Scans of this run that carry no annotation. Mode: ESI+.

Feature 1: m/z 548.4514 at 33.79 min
major [over 40%] | 309.278; 298.344
moderate [10 to 40%] | 310.281; 299.348; 548.448
minor [up to 10%] | 130.158; 296.324; 311.282; 109.095; 546.423; 131.158; 309.090; 267.178; 117.096; 97.091; 101.052; 541.067; 468.554; 540.784

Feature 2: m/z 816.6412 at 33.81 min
major [over 40%] | 117.086; 816.632; 736.469
moderate [10 to 40%] | 585.359; 601.429; 343.262; 109.068; 409.795; 321.737; 306.728; 345.341; 155.136; 340.218; 541.380; 554.401; 284.728; 530.340; 116.044; 498.312; 678.414; 313.305; 799.608; 309.901; 311.205; 685.437; 800.590; 692.457; 733.537

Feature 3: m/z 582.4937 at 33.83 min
major [over 40%] | 582.491; 301.272
moderate [10 to 40%] | 359.313
minor [up to 10%] | 302.276; 417.357; 319.287; 360.313; 111.116; 97.094; 131.100; 117.094; 418.361; 133.088; 169.198; 566.459; 301.079; 565.478; 435.354; 257.252; 320.287; 213.207; 303.275; 175.127; 377.328; 315.282; 475.398

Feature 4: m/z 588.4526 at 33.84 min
major [over 40%] | 588.451
minor [up to 10%] | 308.296; 325.313

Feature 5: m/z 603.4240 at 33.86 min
major [over 40%] | 603.418
minor [up to 10%] | 600.460; 601.450; 286.782; 416.249; 562.543; 266.174; 586.409; 297.228; 601.612; 584.429; 490.168; 111.115; 599.427; 582.793; 320.823; 415.255; 588.371; 425.356; 250.831; 585.184; 586.516; 600.231

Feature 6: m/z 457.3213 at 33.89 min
major [over 40%] | 457.324
moderate [10 to 40%] | 455.367
minor [up to 10%] | 423.339; 115.072; 412.864; 291.115; 368.303; 383.880; 453.967; 454.387; 140.945; 454.512; 454.781; 153.844

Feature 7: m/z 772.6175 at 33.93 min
major [over 40%] | 772.607
minor [up to 10%] | 115.073; 421.265; 110.063; 294.215; 389.770; 284.214; 687.448; 676.437; 111.090; 265.209; 301.284; 433.365; 452.384; 343.760; 283.238; 694.405; 492.381; 129.072; 409.350; 313.185; 321.732; 554.391; 369.224; 706.458; 302.281; 465.399; 550.432

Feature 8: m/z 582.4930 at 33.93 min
major [over 40%] | 582.491; 301.273
moderate [10 to 40%] | 359.313; 302.276
minor [up to 10%] | 319.283; 111.114; 417.344; 360.315; 117.091; 97.093; 257.251; 303.279; 565.466; 118.090; 131.102; 299.285; 317.274; 258.262; 435.350; 307.207; 579.402

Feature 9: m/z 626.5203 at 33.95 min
major [over 40%] | 626.518
moderate [10 to 40%] | 285.276
minor [up to 10%] | 329.307; 286.279; 479.410; 330.309; 609.493; 373.326; 323.209; 374.325; 519.425; 480.394; 97.092; 513.338; 117.088

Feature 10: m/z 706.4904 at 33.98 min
major [over 40%] | 663.449; 664.454; 495.262; 439.201
moderate [10 to 40%] | 383.138; 496.264; 607.391; 440.193
minor [up to 10%] | 327.077; 665.458; 608.395; 551.321; 706.488; 384.152; 673.179; 673.640; 552.327; 609.359; 704.510; 662.939; 497.294; 496.004; 328.075; 666.442; 279.191; 338.230; 441.178; 285.718

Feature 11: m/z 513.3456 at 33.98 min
major [over 40%] | 457.283
moderate [10 to 40%] | 510.393; 327.201; 401.212; 289.101; 346.165; 511.398; 458.284; 290.103; 102.118
minor [up to 10%] | 302.302; 497.368; 471.107; 117.080; 328.215; 345.148; 457.753; 457.069; 511.023; 473.009; 508.801; 457.528; 314.202

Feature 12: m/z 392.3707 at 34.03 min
major [over 40%] | 343.319; 285.280; 375.344
moderate [10 to 40%] | 344.327; 297.228
minor [up to 10%] | 287.285; 107.083; 127.136; 282.171; 286.268; 376.398; 197.224; 301.261; 147.093; 168.076; 346.816; 312.246; 343.211; 303.272; 377.244; 375.230; 373.407; 285.963; 373.193; 350.052; 375.109; 285.777; 343.824

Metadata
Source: Bacteria (unidentified marine isolate)
Instrument: micrOTOF-Q II
Sample: method: C18 reverse phase, ESI positive, micrOTOF-Q II; medium: A1 liquid medium; insecticidal activity class: C; extract: ethyl acetate; material: bacterial culture extract
Study: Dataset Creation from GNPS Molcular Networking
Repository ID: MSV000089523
